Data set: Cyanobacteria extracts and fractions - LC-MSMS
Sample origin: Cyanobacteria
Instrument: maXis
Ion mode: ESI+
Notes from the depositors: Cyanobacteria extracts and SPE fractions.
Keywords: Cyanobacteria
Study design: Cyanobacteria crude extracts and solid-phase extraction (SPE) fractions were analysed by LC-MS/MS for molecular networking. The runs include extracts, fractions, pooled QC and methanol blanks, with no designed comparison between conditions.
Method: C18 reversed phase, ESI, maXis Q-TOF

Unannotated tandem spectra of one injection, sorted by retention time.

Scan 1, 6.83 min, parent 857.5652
857.5645 (999), 855.2100 (25), 854.5756 (8), 853.6006 (11), 840.5867 (8), 839.6149 (12), 821.5978 (14), 584.5065 (9), 355.1862 (8), 352.8957 (8), 294.2595 (13), 221.0688 (9), 206.0501 (8), 200.9301 (8), 176.0659 (12), 171.1265 (8)

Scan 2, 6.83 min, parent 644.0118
644.0044 (512), 642.4236 (502), 502.4954 (774), 372.8860 (343), 350.2226 (487), 320.2417 (440), 318.2242 (686), 306.9140 (359), 298.8851 (374), 292.1474 (353), 280.2511 (543), 279.2139 (384), 278.1229 (559), 276.1060 (471), 245.2187 (369), 236.1109 (635), 224.1092 (553), 223.1025 (994), 222.0941 (338), 220.1113 (979), 194.0917 (692), 156.0797 (435), 151.1225 (415), 150.0603 (999), 128.9268 (487), 80.9835 (369)

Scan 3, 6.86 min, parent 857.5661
857.5648 (999), 855.2200 (162), 553.2679 (56), 444.8430 (55), 294.2708 (65), 281.0709 (79), 226.9381 (60), 158.9383 (71)

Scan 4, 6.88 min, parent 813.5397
813.5380 (999), 811.4907 (7), 591.4981 (17), 355.0569 (27), 299.0523 (9), 200.9328 (12), 171.1256 (7), 73.0086 (7)

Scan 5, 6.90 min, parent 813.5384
813.5386 (999), 811.5338 (67), 612.9191 (61), 592.5052 (70), 591.4847 (229), 359.0254 (96), 356.0539 (84), 355.0669 (85), 336.9095 (60), 315.2731 (60), 278.2409 (54), 226.9326 (81), 225.0249 (54), 221.0649 (77), 216.9078 (66), 200.9358 (58), 103.0466 (54)

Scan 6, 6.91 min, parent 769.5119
769.5104 (999), 766.5825 (10), 766.1563 (10), 631.9449 (11), 595.4667 (10), 508.5182 (11), 416.8609 (10), 294.8680 (10), 194.9796 (18), 158.1066 (10), 157.1083 (11), 154.1029 (17), 104.0750 (19)

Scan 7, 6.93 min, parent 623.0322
623.0327 (999), 559.0219 (37), 558.0146 (322), 541.0087 (104), 540.0034 (891), 478.9853 (36), 477.9854 (336), 475.9900 (231), 457.9779 (62), 455.9828 (180), 415.9657 (138), 413.9695 (154), 393.9643 (198), 373.9543 (43), 353.9454 (42), 351.9517 (67), 333.9428 (38), 331.9426 (118), 291.9254 (43), 290.9138 (36), 289.9299 (61), 287.9332 (39), 269.9211 (37)

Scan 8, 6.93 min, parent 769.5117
769.5107 (999), 766.6469 (17), 632.4799 (13), 508.5124 (21), 454.3404 (15), 437.1802 (15), 346.2256 (12), 299.2448 (12), 280.2475 (12), 200.9379 (16), 194.9821 (16), 140.0824 (15), 104.0752 (16)

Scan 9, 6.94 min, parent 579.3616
579.3613 (999), 577.3785 (51), 324.8835 (44), 279.2193 (48), 236.9103 (45), 173.1115 (53), 169.1013 (75), 153.1011 (43), 151.0835 (66), 121.0756 (56)

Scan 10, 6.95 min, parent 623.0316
623.0313 (999), 558.0154 (256), 541.0064 (103), 540.0039 (846), 478.9814 (37), 477.9850 (315), 475.9895 (182), 457.9782 (55), 455.9821 (164), 415.9673 (103), 413.9701 (121), 395.9587 (37), 393.9631 (204), 351.9516 (62), 331.9416 (104), 329.9454 (37), 290.9145 (44), 289.9297 (56), 269.9220 (46)

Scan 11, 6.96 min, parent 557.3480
557.3464 (999), 555.3701 (19), 554.8423 (21), 226.9292 (29), 157.1094 (16)

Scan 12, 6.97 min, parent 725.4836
725.4843 (999), 722.5541 (17), 289.1380 (6), 264.9152 (7), 154.0989 (7), 128.9262 (6), 123.0868 (6)

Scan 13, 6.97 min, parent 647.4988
644.4618 (90), 520.5076 (88), 502.4883 (75), 365.2318 (169), 352.2328 (62), 351.2112 (94), 350.2204 (332), 336.2405 (69), 320.2444 (280), 318.2315 (145), 280.1398 (84), 264.2539 (73), 252.1024 (138), 236.1036 (86), 234.1314 (90), 223.0992 (300), 222.0957 (81), 221.1149 (67), 220.1129 (999), 208.0680 (92), 207.1029 (78), 206.0953 (505), 195.0976 (81), 194.0937 (757), 180.0807 (90), 151.0691 (59), 150.0624 (145), 137.0552 (84)

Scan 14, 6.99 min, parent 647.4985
366.2305 (72), 365.2330 (348), 350.2190 (193), 335.2338 (45), 334.2224 (73), 332.2087 (60), 320.2464 (122), 318.2249 (123), 304.9048 (63), 278.1230 (54), 252.1051 (47), 237.1163 (59), 236.1067 (125), 224.1043 (46), 223.0968 (385), 222.0933 (64), 221.1171 (160), 220.1114 (999), 209.0852 (52), 208.0714 (52), 206.0963 (93), 195.0952 (57), 194.0948 (229), 192.0782 (111), 180.0776 (138), 165.0860 (80), 150.0648 (52), 137.0511 (72)

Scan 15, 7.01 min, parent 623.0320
623.0312 (999), 558.0147 (246), 541.0045 (94), 540.0037 (796), 477.9846 (316), 475.9889 (152), 457.9777 (46), 455.9824 (137), 415.9637 (87), 413.9693 (90), 393.9628 (161), 351.9489 (56), 331.9422 (72), 289.9273 (40)

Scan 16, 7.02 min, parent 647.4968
502.4912 (35), 490.3809 (42), 389.2375 (34), 366.2341 (35), 351.2083 (34), 350.2216 (202), 334.2273 (80), 332.2009 (44), 320.2463 (92), 318.2289 (164), 304.8935 (70), 280.1394 (58), 278.1198 (37), 265.2745 (35), 252.1524 (40), 252.1079 (48), 237.1059 (48), 236.1079 (102), 223.0997 (81), 221.1164 (137), 220.1119 (999), 206.0955 (210), 194.1233 (35), 194.0954 (164), 180.0779 (284), 156.9641 (33), 136.0461 (47), 80.9876 (57)

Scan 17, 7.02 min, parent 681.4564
681.4560 (999), 450.8384 (7), 355.0615 (10), 318.2253 (7), 262.9058 (7), 149.0217 (9)

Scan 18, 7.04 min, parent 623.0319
623.0326 (999), 558.0154 (276), 541.0061 (106), 540.0045 (879), 477.9855 (321), 475.9897 (168), 457.9790 (53), 455.9813 (129), 415.9664 (86), 413.9702 (88), 395.9594 (37), 393.9626 (172), 353.9462 (37), 351.9496 (52), 331.9426 (78), 289.9310 (37)

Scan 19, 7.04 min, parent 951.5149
951.5146 (999), 949.5778 (6), 790.4591 (7), 789.4559 (22), 679.3214 (15), 678.3181 (63), 677.3157 (170), 515.2524 (16), 405.1255 (24), 365.0966 (6), 356.1453 (6), 347.0874 (6), 332.2203 (6), 331.2234 (7), 314.2611 (7), 226.9321 (9), 220.1143 (6), 159.9449 (7), 158.9413 (9), 132.0643 (6)

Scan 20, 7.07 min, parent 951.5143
951.5112 (999), 789.4756 (34), 679.3278 (40), 678.3244 (70), 677.3193 (116), 434.3784 (31), 405.1232 (37), 277.2055 (58), 171.1230 (40), 127.0116 (31)

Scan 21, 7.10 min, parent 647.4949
645.4824 (102), 645.3741 (108), 490.3842 (65), 352.2193 (142), 351.2266 (81), 350.2216 (125), 336.2401 (79), 334.2220 (142), 320.2418 (88), 318.2234 (140), 301.2006 (92), 281.1392 (113), 280.1396 (457), 238.0864 (120), 237.1144 (60), 236.1078 (253), 234.0944 (83), 223.1011 (104), 222.0912 (98), 221.1142 (188), 220.1113 (999), 209.0816 (82), 208.0730 (60), 206.0970 (328), 194.0927 (158), 180.0782 (305), 151.0649 (65), 150.0632 (103)

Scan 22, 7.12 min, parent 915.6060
915.6105 (999), 913.2106 (49), 475.3064 (40), 371.1848 (34), 174.9291 (32), 171.1313 (40), 103.0072 (38), 89.0290 (32)

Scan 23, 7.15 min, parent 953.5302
953.5295 (999), 792.4783 (5), 791.4734 (11), 681.3385 (11), 680.3335 (29), 679.3303 (98), 678.3226 (13), 677.3135 (19), 517.2856 (7), 405.1282 (5), 333.2346 (6)

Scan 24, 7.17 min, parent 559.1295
559.1295 (999), 373.0901 (5), 358.0584 (10), 357.0595 (30), 356.0625 (12), 355.0601 (11), 301.0476 (20), 300.0515 (9), 299.0518 (13), 286.9946 (13), 285.9964 (5), 284.9981 (7), 283.0357 (7), 281.0377 (5), 227.0226 (8), 226.0258 (6), 225.0409 (15), 224.0467 (10), 223.0442 (18)

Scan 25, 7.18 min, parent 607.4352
607.4344 (999), 334.2357 (257), 333.2315 (908), 331.2162 (241), 259.1899 (238), 257.1744 (273), 241.1772 (273), 239.1626 (236), 215.1601 (346), 213.1443 (229), 187.1266 (174), 185.1108 (216), 183.0941 (181), 175.1260 (324), 173.1095 (387), 171.0943 (258), 161.1081 (431), 159.0924 (394), 157.0768 (178), 147.0909 (285), 145.0747 (239), 135.0898 (230), 133.0740 (360), 131.0576 (188), 121.0718 (256), 119.0560 (306), 105.0386 (182), 95.0530 (175)

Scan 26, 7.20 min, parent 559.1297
559.1298 (999), 357.0592 (19), 356.0623 (6), 301.0480 (10), 300.0500 (7), 299.0495 (12), 286.9922 (7), 227.0250 (5), 225.0328 (9), 223.0465 (7)

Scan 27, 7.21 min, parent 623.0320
623.0315 (999), 558.0146 (243), 541.0039 (82), 540.0034 (778), 477.9841 (278), 475.9878 (160), 457.9784 (42), 455.9819 (171), 415.9661 (121), 413.9666 (95), 395.9586 (49), 393.9620 (155), 353.9454 (36), 351.9505 (63), 331.9444 (84), 290.9131 (36), 289.9291 (50)

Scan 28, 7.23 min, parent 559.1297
559.1287 (999), 501.3607 (7), 487.3434 (9), 357.0583 (14), 356.0655 (7), 339.3008 (18), 338.2936 (40), 325.2083 (7), 286.9981 (7), 277.1288 (11), 276.0686 (7), 225.0422 (22), 216.0463 (12), 184.1137 (6), 174.9969 (7), 136.0508 (8), 128.9288 (7), 81.0344 (8)

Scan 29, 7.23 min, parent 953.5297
953.5283 (999), 792.4816 (8), 791.4752 (20), 681.3307 (7), 680.3339 (50), 679.3339 (105), 678.0333 (8), 677.3247 (28), 670.5215 (10), 621.4836 (7), 611.4177 (8), 543.1815 (7), 347.0846 (14), 342.2105 (10), 295.2164 (8), 279.2203 (7), 278.2354 (7), 173.1059 (9), 171.1272 (12), 123.0895 (8), 91.0054 (10)

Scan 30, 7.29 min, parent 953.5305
953.5297 (999), 791.4677 (34), 679.3326 (215), 677.3130 (36), 622.4899 (52), 621.4777 (71), 480.3561 (29), 406.3241 (35), 405.1519 (30), 341.2328 (37), 281.2395 (35), 226.9321 (35), 175.1279 (33), 172.1266 (29), 171.1275 (89), 158.9396 (42), 154.0974 (33), 140.0448 (33)

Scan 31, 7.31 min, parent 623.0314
623.0322 (999), 558.0146 (257), 541.0059 (103), 540.0045 (908), 478.9835 (49), 477.9838 (369), 475.9897 (193), 457.9753 (56), 455.9804 (156), 415.9664 (116), 413.9684 (103), 393.9634 (200), 353.9474 (44), 351.9477 (63), 331.9421 (85), 289.9313 (55)

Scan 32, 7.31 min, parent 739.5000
739.4998 (999), 299.0500 (21), 296.2430 (19), 171.1269 (48), 128.9250 (23)

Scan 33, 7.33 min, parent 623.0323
623.0317 (999), 558.0146 (295), 541.0082 (93), 540.0039 (781), 477.9848 (289), 475.9901 (164), 457.9807 (60), 455.9808 (139), 415.9658 (123), 413.9716 (117), 395.9605 (40), 393.9637 (157), 353.9449 (42), 351.9498 (65), 331.9424 (77), 289.9291 (44)

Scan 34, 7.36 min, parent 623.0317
623.0315 (999), 558.0150 (269), 541.0066 (86), 540.0038 (874), 477.9843 (275), 475.9893 (165), 455.9833 (152), 415.9660 (103), 413.9696 (131), 395.9611 (46), 393.9635 (148), 351.9517 (57), 331.9427 (79), 289.9308 (51)

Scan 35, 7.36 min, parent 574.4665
574.4653 (999), 571.4037 (9), 530.4845 (9), 397.3701 (8), 280.2469 (11), 252.8658 (9), 252.1293 (18), 240.8685 (8), 216.9134 (9), 200.9331 (9), 184.8664 (10), 179.0922 (10), 178.0851 (66), 175.1238 (8), 154.0966 (12), 135.0878 (8), 132.0745 (160), 128.9227 (13), 123.0879 (10), 105.0797 (21), 104.0761 (244)

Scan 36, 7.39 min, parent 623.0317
623.0309 (999), 559.0175 (36), 558.0151 (235), 541.0073 (95), 540.0034 (799), 477.9853 (307), 475.9901 (175), 457.9783 (49), 455.9810 (132), 415.9664 (125), 413.9724 (109), 393.9637 (166), 353.9464 (39), 351.9501 (75), 331.9438 (84), 290.9160 (36), 289.9320 (40)

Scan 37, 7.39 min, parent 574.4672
574.4668 (999), 304.8994 (10), 279.2118 (11), 252.1289 (34), 178.0832 (52), 167.1196 (11), 132.0742 (132), 105.0752 (10), 104.0755 (318), 86.0634 (14)

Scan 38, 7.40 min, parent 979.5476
979.5453 (999), 975.6599 (5), 818.4765 (5), 817.4919 (17), 706.3578 (19), 705.3470 (46), 679.3196 (9), 678.3288 (20), 677.3176 (78), 543.2894 (5), 405.1317 (8), 331.2212 (9)

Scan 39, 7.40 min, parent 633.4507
633.4485 (999), 631.3724 (193), 359.2469 (415), 332.2171 (195), 331.2155 (490), 285.2080 (257), 267.1969 (210), 257.1748 (278), 239.1626 (228), 236.1111 (191), 213.1443 (206), 201.1427 (398), 194.0932 (253), 187.1273 (271), 175.1256 (246), 173.1097 (360), 171.0943 (260), 169.0786 (225), 161.1086 (540), 159.0914 (249), 157.0742 (203), 155.0484 (279), 147.0910 (263), 135.0886 (212), 131.0568 (305), 121.0730 (279), 117.0402 (189), 105.0389 (248)

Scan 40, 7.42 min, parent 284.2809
284.2810 (999), 240.2494 (153), 200.1830 (61), 135.0902 (69), 130.0965 (47), 102.0612 (82), 100.0464 (47), 80.9127 (44)

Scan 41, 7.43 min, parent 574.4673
574.4642 (999), 571.3589 (40), 399.3615 (39), 390.7464 (36), 280.2578 (40), 279.2135 (53), 243.1960 (43), 184.8686 (103), 178.0860 (129), 133.0835 (50), 132.0751 (199), 105.0780 (69), 104.0764 (678), 95.0527 (49)

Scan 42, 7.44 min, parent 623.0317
623.0316 (999), 558.0148 (315), 541.0065 (83), 540.0038 (999), 477.9856 (396), 475.9888 (219), 457.9770 (67), 455.9816 (183), 415.9659 (157), 413.9712 (145), 393.9627 (206), 353.9479 (40), 351.9515 (70), 333.9383 (44), 331.9442 (129), 291.9266 (46), 290.9129 (50), 289.9292 (62), 269.9226 (50)

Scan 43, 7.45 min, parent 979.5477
979.5408 (999), 706.3392 (48), 705.3613 (102), 677.2824 (59), 578.8808 (49), 264.9106 (68), 158.9394 (52)

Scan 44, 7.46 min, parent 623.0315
623.0312 (999), 558.0141 (257), 541.0056 (82), 540.0036 (844), 477.9839 (308), 475.9892 (199), 457.9774 (57), 455.9827 (133), 415.9660 (128), 413.9683 (107), 393.9614 (191), 373.9568 (35), 353.9455 (52), 351.9505 (84), 331.9425 (94), 311.9344 (37), 291.9241 (37), 289.9309 (50), 287.9323 (46), 269.9217 (37), 125.9634 (35)

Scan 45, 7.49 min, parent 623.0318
623.0312 (999), 558.0142 (258), 541.0060 (88), 540.0033 (780), 477.9856 (298), 475.9909 (175), 457.9805 (56), 455.9808 (146), 415.9669 (114), 413.9718 (123), 395.9573 (42), 393.9635 (160), 353.9485 (41), 351.9528 (65), 331.9437 (87), 291.9264 (40), 289.9297 (51), 269.9225 (39)

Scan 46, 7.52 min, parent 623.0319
623.0305 (999), 558.0153 (298), 541.0069 (107), 540.0031 (894), 477.9851 (329), 475.9895 (196), 457.9768 (65), 455.9835 (169), 415.9669 (133), 413.9701 (116), 395.9602 (46), 393.9626 (175), 373.9571 (44), 351.9498 (66), 331.9424 (104), 329.9457 (45), 291.9250 (41), 290.9156 (43), 289.9286 (80)

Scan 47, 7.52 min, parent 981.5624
981.5610 (999), 979.5577 (7), 820.5046 (6), 819.5081 (12), 706.3565 (11), 705.3490 (27), 681.3417 (9), 680.3347 (26), 679.3311 (72), 517.2800 (5), 347.0838 (5), 333.2280 (6)

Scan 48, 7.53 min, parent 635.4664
635.4659 (999), 633.1474 (160), 543.4196 (185), 359.2500 (224), 334.2351 (209), 333.2310 (937), 285.2060 (328), 267.1965 (186), 241.1764 (164), 239.1614 (163), 220.1109 (268), 201.1436 (216), 199.1295 (157), 194.0950 (161), 187.1264 (156), 185.1105 (314), 175.1258 (169), 173.1097 (287), 171.0944 (205), 169.0788 (165), 163.1240 (161), 161.1093 (334), 159.0924 (280), 149.1071 (203), 147.0907 (262), 135.0891 (257), 133.0731 (301), 119.0562 (209)

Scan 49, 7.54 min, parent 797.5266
635.4684 (133), 495.2895 (101), 359.2494 (181), 346.2255 (92), 334.2351 (207), 333.2315 (999), 285.2068 (219), 267.1940 (141), 259.1904 (135), 241.1790 (199), 201.1425 (132), 199.1277 (82), 187.1253 (115), 185.1100 (122), 175.1254 (187), 173.1092 (137), 171.0940 (102), 161.1086 (210), 159.0909 (164), 147.0910 (145), 145.0753 (96), 135.0887 (98), 133.0741 (127), 131.0582 (76), 121.0722 (141), 119.0561 (85), 107.0550 (89), 104.0745 (99)

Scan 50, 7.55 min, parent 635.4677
635.4658 (998), 359.2487 (320), 334.2339 (332), 333.2316 (999), 285.2075 (302), 267.1957 (356), 241.1774 (216), 220.1111 (194), 201.1440 (292), 199.1278 (172), 197.1130 (183), 194.0947 (192), 187.1274 (210), 185.1102 (205), 175.1265 (300), 173.1102 (278), 171.0937 (185), 161.1081 (380), 159.0919 (311), 157.0767 (200), 147.0906 (197), 145.0747 (225), 135.0892 (310), 133.0740 (262), 131.0587 (184), 121.0716 (225), 119.0569 (227), 105.0390 (149)

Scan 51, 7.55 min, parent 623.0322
623.0315 (999), 558.0142 (251), 541.0081 (104), 540.0035 (787), 477.9854 (264), 475.9907 (186), 457.9749 (36), 455.9821 (147), 415.9675 (102), 413.9701 (87), 393.9620 (148), 373.9578 (36), 351.9519 (38), 331.9435 (77), 290.9164 (39), 289.9298 (46)
